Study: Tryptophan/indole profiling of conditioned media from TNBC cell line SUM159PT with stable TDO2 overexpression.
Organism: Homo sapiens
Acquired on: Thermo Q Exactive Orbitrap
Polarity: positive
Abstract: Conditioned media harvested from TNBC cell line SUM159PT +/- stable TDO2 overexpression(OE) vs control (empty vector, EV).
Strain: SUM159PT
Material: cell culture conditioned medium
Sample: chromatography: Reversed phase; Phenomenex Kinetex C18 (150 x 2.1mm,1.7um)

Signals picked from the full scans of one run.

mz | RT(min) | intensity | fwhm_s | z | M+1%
183.985 | 3.86 | 1.8e5 | 2 | - | -
281.913 | 3.86 | 1.6e5 | 5 | - | -
295.941 | 3.86 | 1.3e5 | 4 | - | -
327.932 | 3.86 | 1.1e5 | 3 | - | -
307.964 | 3.86 | 6.3e4 | 5 | - | -
250.960 | 3.87 | 8.6e4 | 5 | - | -
92.037 | 3.87 | 5.9e4 | 10 | - | -
241.883 | 3.87 | 4.9e5 | 6 | - | -
107.517 | 3.87 | 9.5e4 | 4 | - | -
257.927 | 3.87 | 6.0e4 | 11 | - | -
169.088 | 3.87 | 5.9e4 | 2 | - | -
83.058 | 3.88 | 5.0e5 | 4 | - | -
354.840 | 3.88 | 1.4e5 | 5 | - | -
171.005 | 3.88 | 5.5e4 | 2 | - | -
193.006 | 3.88 | 5.5e4 | 2 | - | -
125.956 | 3.88 | 4.2e4 | 3 | - | -
266.937 | 3.88 | 2.4e5 | 5 | - | -
249.913 | 3.88 | 1.2e5 | 7 | - | -
138.480 | 3.88 | 9.6e4 | 7 | - | -
313.907 | 3.88 | 7.8e4 | 4 | - | -
323.936 | 3.89 | 6.7e4 | 4 | - | -
112.014 | 3.89 | 6.3e4 | 3 | - | -
191.978 | 3.89 | 5.5e4 | 8 | - | -
79.018 | 3.89 | 4.1e4 | 3 | - | -
85.067 | 3.90 | 7.2e4 | 5 | - | -
172.990 | 3.91 | 5.1e4 | 4 | - | -
131.521 | 3.91 | 4.8e4 | 2 | - | -
95.545 | 3.92 | 5.2e4 | 2 | - | -
121.023 | 3.92 | 5.1e4 | 2 | - | -
111.537 | 3.92 | 5.0e4 | 6 | - | -
111.026 | 3.92 | 4.9e4 | 2 | - | -
154.984 | 3.92 | 3.4e5 | 4 | - | -
112.023 | 3.92 | 8.9e4 | 2 | - | -
272.881 | 3.92 | 5.3e4 | 4 | - | -
229.933 | 3.92 | 5.2e4 | 4 | - | -
191.982 | 3.92 | 4.9e4 | 2 | - | -
126.005 | 3.92 | 4.7e4 | 2 | - | -
144.102 | 3.93 | 3.4e4 | 4 | - | -
194.117 | 3.93 | 2.9e4 | 2 | - | -
123.049 | 3.93 | 2.1e5 | 7 | - | -
182.993 | 3.93 | 8.4e4 | 3 | - | -
109.026 | 3.93 | 5.4e4 | 4 | - | -
183.981 | 3.93 | 3.8e4 | 2 | - | -
117.529 | 3.93 | 3.4e4 | 2 | - | -
194.096 | 3.94 | 2.1e5 | 15 | - | -
102.509 | 3.94 | 1.4e5 | 7 | - | -
140.011 | 3.94 | 1.3e5 | 15 | - | -
111.024 | 3.94 | 1.2e5 | 7 | - | -
144.043 | 3.94 | 9.5e4 | 24 | - | -
133.927 | 3.94 | 7.5e4 | 8 | - | -
95.047 | 3.94 | 3.7e4 | 7 | - | -
133.033 | 3.95 | 1.3e5 | 3 | - | -
130.050 | 3.95 | 1.1e5 | 8 | - | -
67.996 | 3.95 | 6.7e4 | 7 | - | -
238.462 | 3.95 | 6.5e4 | 4 | - | -
209.120 | 3.95 | 6.0e4 | 13 | - | -
155.002 | 3.95 | 5.2e4 | 6 | - | -
308.857 | 3.95 | 4.8e4 | 7 | - | -
150.014 | 3.95 | 3.7e4 | 3 | - | -
134.045 | 3.95 | 3.4e4 | 6 | - | -
98.984 | 3.96 | 3.1e5 | 28 | - | -
189.979 | 3.96 | 1.0e5 | 12 | - | -
84.066 | 3.96 | 6.0e4 | 7 | - | -
120.015 | 3.96 | 5.9e4 | 19 | - | -
109.026 | 3.96 | 5.3e4 | 3 | - | -
95.545 | 3.96 | 4.5e4 | 5 | - | -
235.973 | 3.96 | 3.9e4 | 6 | - | -
137.964 | 3.96 | 3.9e4 | 3 | - | -
287.888 | 3.96 | 3.6e4 | 5 | - | -
195.122 | 3.96 | 3.5e4 | 3 | - | -
91.504 | 3.97 | 4.7e5 | 3 | - | -
139.050 | 3.97 | 1.0e5 | 25 | - | -
112.023 | 3.97 | 9.5e4 | 3 | - | -
217.104 | 3.97 | 5.5e4 | 3 | - | -
156.984 | 3.97 | 4.8e4 | 6 | - | -
158.993 | 3.97 | 4.6e4 | 4 | - | -
154.984 | 3.98 | 3.7e5 | 8 | - | -
131.118 | 3.98 | 1.3e5 | 10 | - | -
182.993 | 3.98 | 7.4e4 | 2 | - | -
227.010 | 3.98 | 5.9e4 | 7 | - | -
173.078 | 3.98 | 5.2e4 | 3 | - | -
131.023 | 3.98 | 4.8e4 | 6 | - | -
194.117 | 3.98 | 4.8e4 | 3 | - | -
92.005 | 3.98 | 4.0e4 | 4 | - | -
78.999 | 3.98 | 3.1e4 | 3 | - | -
118.050 | 3.98 | 2.7e4 | 4 | - | -
190.967 | 3.98 | 4.1e4 | 8 | - | -
144.065 | 3.98 | 3.5e4 | 2 | - | -
89.002 | 3.99 | 6.2e4 | 10 | - | -
103.955 | 3.99 | 6.0e4 | 13 | - | -
69.495 | 3.99 | 3.4e4 | 7 | - | -
110.017 | 4.00 | 4.5e5 | 4 | - | -
185.023 | 4.00 | 3.8e4 | 2 | - | -
138.991 | 4.00 | 7.3e4 | 5 | - | -
174.999 | 4.00 | 4.3e4 | 3 | - | -
185.115 | 4.01 | 2.9e5 | 21 | - | -
98.016 | 4.01 | 9.3e4 | 24 | - | -
114.518 | 4.01 | 2.7e4 | 2 | - | -
94.547 | 4.02 | 1.8e5 | 11 | - | -
99.514 | 4.02 | 7.1e4 | 5 | - | -
131.011 | 4.02 | 3.2e4 | 2 | - | -
108.015 | 4.03 | 4.1e4 | 4 | - | -
96.515 | 4.03 | 5.2e4 | 3 | - | -
391.284 | 4.03 | 4.1e4 | 4 | - | -
161.494 | 4.03 | 3.0e4 | 3 | - | -
83.064 | 4.04 | 8.0e4 | 3 | - | -
127.023 | 4.04 | 3.6e4 | 2 | - | -
84.960 | 4.04 | 3.2e4 | 3 | - | -
123.049 | 4.05 | 1.4e5 | 6 | - | -
162.984 | 4.05 | 8.6e4 | 4 | - | -
136.021 | 4.05 | 6.2e4 | 12 | - | -
72.081 | 4.05 | 5.0e4 | 9 | - | -
84.066 | 4.05 | 4.7e4 | 3 | - | -
142.123 | 4.05 | 3.7e4 | 4 | - | -
183.981 | 4.05 | 3.4e4 | 5 | - | -
91.505 | 4.05 | 3.3e5 | 11 | - | -
72.937 | 4.05 | 1.9e5 | 2 | - | -
138.991 | 4.05 | 1.7e5 | 3 | - | -
182.976 | 4.05 | 8.8e4 | 2 | - | -
346.009 | 4.05 | 4.0e4 | 2 | - | -
99.044 | 4.05 | 3.1e4 | 4 | - | -
96.961 | 4.06 | 2.8e5 | 7 | - | -
210.024 | 4.06 | 3.7e4 | 6 | - | -
68.993 | 4.06 | 5.5e5 | 3 | - | -
88.509 | 4.06 | 5.2e5 | 3 | - | -
110.017 | 4.06 | 3.9e5 | 5 | - | -
258.886 | 4.06 | 1.4e5 | 13 | - | -
212.011 | 4.06 | 1.3e5 | 9 | - | -
89.503 | 4.06 | 7.6e4 | 5 | - | -
94.065 | 4.06 | 4.5e4 | 10 | - | -
180.950 | 4.06 | 3.7e4 | 5 | - | -
172.990 | 4.06 | 3.4e4 | 6 | - | -
100.050 | 4.06 | 3.0e4 | 3 | - | -
179.014 | 4.07 | 3.2e5 | 8 | - | -
154.984 | 4.07 | 3.2e5 | 11 | - | -
167.982 | 4.07 | 1.6e5 | 11 | - | -
98.961 | 4.07 | 1.1e5 | 6 | - | -
242.034 | 4.07 | 1.1e5 | 9 | - | -
299.912 | 4.07 | 1.0e5 | 10 | - | -
189.997 | 4.07 | 8.3e4 | 14 | - | -
294.862 | 4.07 | 7.5e4 | 15 | - | -
354.931 | 4.07 | 5.4e4 | 4 | - | -
134.045 | 4.07 | 5.1e4 | 8 | - | -
202.029 | 4.07 | 3.9e4 | 10 | - | -
111.537 | 4.07 | 3.3e4 | 2 | - | -
191.996 | 4.07 | 3.9e4 | 9 | - | -
161.003 | 4.09 | 1.0e5 | 17 | - | -
211.003 | 4.09 | 8.6e4 | 10 | - | -
204.024 | 4.09 | 7.5e4 | 8 | - | -
181.992 | 4.09 | 3.1e4 | 3 | - | -
183.985 | 4.10 | 1.1e5 | 3 | 2 | 37
307.405 | 4.10 | 7.4e4 | 4 | - | -
155.000 | 4.10 | 6.2e4 | 6 | - | -
217.954 | 4.10 | 5.0e4 | 11 | - | -
121.971 | 4.10 | 4.7e4 | 17 | - | -
371.445 | 4.10 | 3.6e4 | 4 | - | -
286.881 | 4.10 | 3.5e4 | 4 | - | -
103.955 | 4.10 | 3.5e4 | 8 | - | -
153.091 | 4.10 | 2.5e4 | 2 | - | -
68.993 | 4.10 | 5.7e5 | 2 | - | -
88.509 | 4.10 | 5.6e5 | 8 | - | -
197.992 | 4.10 | 4.2e5 | 12 | - | -
257.443 | 4.10 | 3.4e5 | 10 | - | -
127.967 | 4.10 | 3.3e5 | 12 | - | -
117.028 | 4.10 | 2.2e5 | 7 | - | -
126.955 | 4.10 | 2.0e5 | 12 | - | -
184.961 | 4.10 | 1.8e5 | 18 | - | -
304.891 | 4.10 | 1.6e5 | 15 | - | -
147.970 | 4.10 | 1.5e5 | 2 | - | -
153.011 | 4.10 | 1.4e5 | 12 | - | -
225.987 | 4.10 | 1.4e5 | 8 | - | -
201.008 | 4.10 | 1.3e5 | 9 | - | -
168.484 | 4.10 | 1.2e5 | 3 | - | -
109.989 | 4.10 | 9.8e4 | 11 | - | -
182.977 | 4.10 | 7.2e4 | 12 | - | -
235.932 | 4.10 | 7.0e4 | 8 | - | -
156.976 | 4.10 | 6.8e4 | 7 | - | -
182.978 | 4.10 | 6.1e4 | 7 | - | -
197.001 | 4.10 | 5.6e4 | 17 | - | -
237.431 | 4.10 | 5.0e4 | 16 | - | -
112.986 | 4.10 | 4.9e4 | 8 | - | -
172.993 | 4.10 | 4.4e4 | 6 | - | -
193.930 | 4.10 | 3.3e4 | 4 | - | -
113.021 | 4.10 | 3.0e4 | 4 | - | -
172.037 | 4.10 | 2.6e4 | 3 | - | -
113.518 | 4.11 | 4.8e4 | 5 | - | -
238.927 | 4.11 | 4.0e4 | 14 | - | -
103.507 | 4.11 | 3.1e4 | 3 | - | -
87.044 | 4.11 | 3.0e4 | 3 | - | -
172.996 | 4.11 | 1.3e5 | 11 | - | -
321.987 | 4.12 | 1.1e5 | 9 | - | -
170.469 | 4.12 | 1.0e5 | 5 | - | -
108.015 | 4.12 | 4.3e4 | 6 | - | -
129.959 | 4.12 | 3.4e4 | 10 | - | -
346.009 | 4.12 | 3.4e4 | 2 | - | -
155.011 | 4.12 | 2.4e4 | 2 | - | -
135.992 | 4.12 | 3.3e5 | 11 | - | -
169.997 | 4.12 | 2.5e5 | 12 | - | -
189.959 | 4.12 | 1.3e5 | 13 | - | -
170.981 | 4.12 | 9.9e4 | 12 | - | -
214.003 | 4.12 | 9.0e4 | 11 | - | -
162.002 | 4.12 | 8.8e4 | 17 | - | -
112.956 | 4.12 | 7.7e4 | 15 | - | -
170.977 | 4.12 | 4.7e4 | 11 | - | -
211.131 | 4.12 | 3.1e4 | 2 | - | -
256.445 | 4.13 | 7.1e4 | 8 | - | -
257.944 | 4.13 | 6.2e4 | 11 | - | -
89.011 | 4.13 | 4.5e4 | 15 | - | -
188.960 | 4.14 | 3.0e4 | 2 | - | -
245.993 | 4.15 | 5.1e4 | 10 | - | -
192.159 | 4.15 | 4.7e4 | 16 | - | -
70.958 | 4.15 | 4.5e4 | 12 | - | -
191.956 | 4.15 | 4.5e4 | 13 | - | -
102.030 | 4.15 | 4.4e4 | 6 | - | -
115.039 | 4.15 | 3.9e4 | 2 | - | -
149.956 | 4.15 | 3.0e4 | 4 | - | -
236.938 | 4.15 | 2.2e5 | 17 | - | -
72.937 | 4.15 | 1.8e5 | 7 | - | -
155.974 | 4.15 | 1.4e5 | 16 | - | -
249.970 | 4.15 | 9.1e4 | 7 | - | -
606.919 | 4.15 | 8.4e4 | 16 | - | -
275.888 | 4.15 | 5.3e4 | 10 | - | -
94.065 | 4.15 | 3.7e4 | 2 | - | -
193.504 | 4.15 | 3.1e4 | 4 | - | -
68.993 | 4.16 | 4.2e5 | 4 | - | -
156.966 | 4.16 | 3.9e5 | 17 | - | -
154.985 | 4.16 | 1.7e5 | 5 | - | -
204.966 | 4.16 | 1.7e5 | 26 | - | -
230.982 | 4.16 | 1.6e5 | 9 | - | -
188.997 | 4.16 | 1.1e5 | 11 | - | -
159.962 | 4.16 | 1.1e5 | 19 | - | -
163.998 | 4.16 | 7.6e4 | 13 | - | -
170.469 | 4.16 | 7.3e4 | 3 | - | -
113.968 | 4.16 | 6.6e4 | 7 | - | -
149.966 | 4.16 | 5.7e4 | 12 | - | -
126.536 | 4.16 | 5.4e4 | 5 | - | -
145.929 | 4.16 | 5.4e4 | 17 | - | -
199.978 | 4.16 | 5.3e4 | 9 | - | -
199.997 | 4.16 | 4.7e4 | 4 | - | -
244.998 | 4.16 | 3.6e4 | 7 | - | -
67.996 | 4.16 | 3.6e4 | 3 | - | -
242.982 | 4.16 | 3.3e4 | 16 | - | -
241.998 | 4.16 | 3.2e4 | 8 | - | -
87.044 | 4.16 | 3.0e4 | 3 | - | -
154.984 | 4.16 | 2.2e5 | 12 | - | -
228.986 | 4.16 | 1.0e5 | 12 | - | -
192.990 | 4.16 | 6.5e4 | 11 | - | -
303.058 | 4.16 | 6.3e4 | 9 | - | -
191.992 | 4.16 | 5.3e4 | 15 | - | -
477.831 | 4.16 | 4.6e4 | 11 | - | -
90.507 | 4.17 | 4.2e5 | 8 | - | -
236.930 | 4.17 | 4.0e5 | 16 | - | -
217.998 | 4.17 | 1.2e5 | 13 | - | -
98.508 | 4.17 | 1.2e5 | 3 | - | -
301.473 | 4.17 | 7.7e4 | 12 | - | -
182.992 | 4.17 | 6.4e4 | 5 | - | -
114.961 | 4.17 | 4.8e4 | 25 | - | -
152.036 | 4.17 | 3.6e4 | 7 | - | -
277.965 | 4.17 | 1.4e5 | 12 | - | -
131.011 | 4.17 | 2.9e4 | 3 | - | -
127.074 | 4.18 | 3.9e4 | 4 | - | -
78.500 | 4.18 | 3.0e4 | 5 | - | -
318.886 | 4.18 | 3.0e4 | 4 | - | -
118.028 | 4.19 | 3.3e4 | 3 | - | -
139.112 | 4.19 | 2.6e4 | 2 | - | -
131.035 | 4.19 | 1.0e5 | 2 | - | -
276.896 | 4.19 | 9.9e4 | 16 | - | -
174.034 | 4.19 | 4.3e4 | 21 | - | -
114.558 | 4.20 | 1.0e5 | 5 | - | -
139.998 | 4.20 | 3.7e4 | 5 | - | -
284.909 | 4.20 | 3.4e4 | 3 | - | -
324.216 | 4.20 | 3.0e4 | 2 | - | -
110.016 | 4.20 | 2.9e5 | 5 | - | -
113.959 | 4.20 | 9.2e4 | 11 | - | -
100.014 | 4.20 | 7.5e4 | 28 | - | -
172.991 | 4.20 | 4.2e4 | 2 | - | -
169.006 | 4.20 | 3.3e4 | 7 | - | -
183.985 | 4.21 | 7.2e4 | 3 | - | -
267.901 | 4.21 | 3.8e4 | 23 | - | -
127.075 | 4.21 | 3.6e4 | 2 | - | -
132.048 | 4.21 | 2.4e4 | 2 | - | -
123.080 | 4.21 | 2.4e4 | 3 | - | -
115.964 | 4.22 | 5.8e5 | 4 | - | -
154.979 | 4.22 | 4.8e4 | 5 | - | -
360.904 | 4.22 | 3.8e4 | 9 | - | -
142.967 | 4.22 | 2.7e4 | 9 | - | -
190.967 | 4.23 | 3.0e4 | 5 | - | -
113.967 | 4.25 | 8.9e4 | 7 | - | -
172.993 | 4.25 | 3.4e4 | 8 | - | -
83.063 | 4.25 | 1.0e5 | 4 | - | -
141.051 | 4.26 | 5.9e4 | 25 | - | -
133.927 | 4.26 | 5.7e4 | 36 | - | -
77.001 | 4.26 | 4.2e4 | 4 | - | -
331.915 | 4.26 | 4.2e4 | 5 | - | -
115.095 | 4.26 | 3.8e4 | 4 | - | -
101.011 | 4.26 | 3.5e4 | 7 | - | -
78.999 | 4.26 | 3.4e4 | 11 | - | -
125.972 | 4.26 | 3.1e4 | 6 | - | -
127.075 | 4.26 | 3.1e4 | 3 | - | -
142.983 | 4.26 | 2.8e4 | 3 | - | -
212.003 | 4.26 | 2.5e4 | 5 | - | -
185.153 | 4.26 | 2.5e4 | 7 | - | -
110.016 | 4.27 | 2.2e5 | 8 | - | -
170.985 | 4.27 | 1.7e5 | 36 | - | -
112.520 | 4.27 | 1.3e5 | 6 | - | -
193.930 | 4.27 | 4.4e4 | 33 | - | -
181.993 | 4.27 | 3.3e4 | 7 | - | -
176.927 | 4.27 | 2.3e4 | 4 | - | -
115.964 | 4.28 | 5.3e5 | 4 | - | -
72.937 | 4.28 | 1.8e5 | 21 | - | -
111.023 | 4.28 | 1.0e5 | 5 | - | -
113.007 | 4.28 | 6.9e4 | 3 | - | -
115.028 | 4.28 | 4.7e4 | 6 | - | -
208.943 | 4.28 | 3.8e4 | 15 | - | -
234.947 | 4.28 | 3.7e4 | 29 | - | -
324.216 | 4.28 | 3.4e4 | 7 | - | -
115.017 | 4.28 | 3.4e4 | 2 | - | -
142.991 | 4.28 | 2.9e4 | 5 | - | -
151.097 | 4.28 | 2.9e4 | 2 | - | -
133.101 | 4.28 | 2.8e4 | 12 | - | -
119.523 | 4.28 | 2.7e4 | 3 | - | -
173.001 | 4.28 | 2.7e4 | 17 | - | -
99.515 | 4.28 | 2.4e4 | 5 | - | -
118.065 | 4.28 | 2.4e4 | 8 | - | -
217.954 | 4.28 | 2.3e4 | 3 | - | -
123.117 | 4.28 | 2.3e4 | 3 | - | -
174.976 | 4.28 | 4.3e4 | 29 | - | -
295.897 | 4.28 | 2.5e4 | 3 | - | -
85.028 | 4.29 | 2.9e4 | 4 | - | -
99.015 | 4.29 | 2.9e4 | 2 | - | -
137.096 | 4.29 | 2.5e4 | 5 | - | -
150.027 | 4.29 | 2.1e4 | 3 | - | -
114.971 | 4.30 | 2.1e5 | 36 | - | -
127.075 | 4.30 | 3.9e4 | 4 | - | -
135.970 | 4.30 | 3.5e4 | 28 | - | -
86.084 | 4.30 | 2.1e4 | 3 | - | -
109.515 | 4.31 | 5.3e4 | 19 | - | -
124.041 | 4.31 | 4.7e4 | 5 | - | -
98.955 | 4.31 | 2.5e4 | 3 | - | -
104.512 | 4.31 | 2.2e4 | 4 | - | -
101.011 | 4.32 | 3.2e4 | 4 | - | -
96.515 | 4.32 | 2.7e4 | 5 | - | -
259.894 | 4.32 | 2.3e4 | 6 | - | -
127.086 | 4.32 | 2.2e4 | 5 | - | -
169.086 | 4.32 | 2.2e4 | 3 | - | -
129.091 | 4.32 | 2.2e4 | 6 | - | -
175.119 | 4.32 | 2.0e4 | 3 | - | -
142.097 | 4.32 | 2.0e4 | 5 | - | -
110.016 | 4.33 | 1.4e5 | 4 | - | -
81.520 | 4.34 | 5.6e5 | 2 | - | -
102.030 | 4.34 | 2.6e4 | 4 | - | -
143.070 | 4.34 | 2.8e4 | 10 | - | -
184.485 | 4.35 | 2.2e4 | 2 | - | -
197.153 | 4.35 | 1.8e4 | 2 | - | -
227.200 | 4.35 | 2.5e4 | 3 | - | -
101.011 | 4.35 | 1.9e4 | 2 | - | -
331.915 | 4.36 | 2.5e4 | 3 | - | -
102.509 | 4.36 | 2.2e4 | 2 | - | -
146.081 | 4.36 | 1.7e4 | 3 | - | -
115.964 | 4.39 | 4.7e5 | 8 | - | -
113.968 | 4.39 | 7.5e4 | 3 | - | -
287.888 | 4.39 | 6.2e4 | 2 | - | -
158.968 | 4.39 | 3.5e4 | 2 | - | -
185.153 | 4.39 | 2.3e4 | 2 | - | -
122.060 | 4.39 | 2.3e4 | 9 | - | -
126.055 | 4.39 | 2.2e4 | 3 | - | -
153.948 | 4.39 | 2.1e4 | 4 | - | -
187.956 | 4.39 | 1.7e4 | 6 | - | -
172.996 | 4.39 | 3.5e4 | 2 | - | -
175.119 | 4.39 | 1.9e4 | 2 | - | -
68.993 | 4.40 | 1.8e5 | 11 | - | -
110.017 | 4.40 | 9.5e4 | 4 | - | -
113.960 | 4.40 | 7.6e4 | 8 | - | -
132.975 | 4.40 | 4.0e4 | 34 | - | -
125.060 | 4.40 | 1.8e4 | 5 | - | -
115.017 | 4.41 | 2.1e4 | 4 | - | -
235.169 | 4.41 | 3.1e4 | 8 | - | -
181.993 | 4.41 | 1.7e4 | 4 | - | -
110.016 | 4.42 | 1.1e5 | 8 | - | -
182.977 | 4.42 | 4.7e4 | 26 | - | -
104.107 | 4.42 | 2.6e4 | 5 | - | -
137.132 | 4.42 | 2.3e4 | 7 | - | -
90.091 | 4.42 | 2.3e4 | 4 | - | -
99.515 | 4.42 | 2.3e4 | 2 | - | -
114.021 | 4.42 | 1.9e4 | 3 | - | -
116.082 | 4.42 | 1.7e4 | 4 | - | -
104.034 | 4.42 | 1.6e4 | 3 | - | -
98.509 | 4.42 | 1.1e5 | 9 | - | -
105.520 | 4.42 | 9.0e4 | 38 | - | -
101.509 | 4.42 | 6.6e4 | 15 | - | -
112.520 | 4.42 | 6.1e4 | 5 | - | -
124.041 | 4.42 | 3.4e4 | 20 | - | -
183.101 | 4.42 | 2.8e4 | 9 | - | -
115.095 | 4.42 | 2.4e4 | 4 | - | -
87.080 | 4.42 | 2.2e4 | 2 | - | -
197.153 | 4.42 | 2.2e4 | 4 | - | -
360.904 | 4.42 | 2.2e4 | 4 | - | -
101.011 | 4.44 | 3.6e4 | 4 | - | -
184.485 | 4.44 | 2.9e4 | 3 | - | -
199.996 | 4.44 | 2.7e4 | 3 | - | -
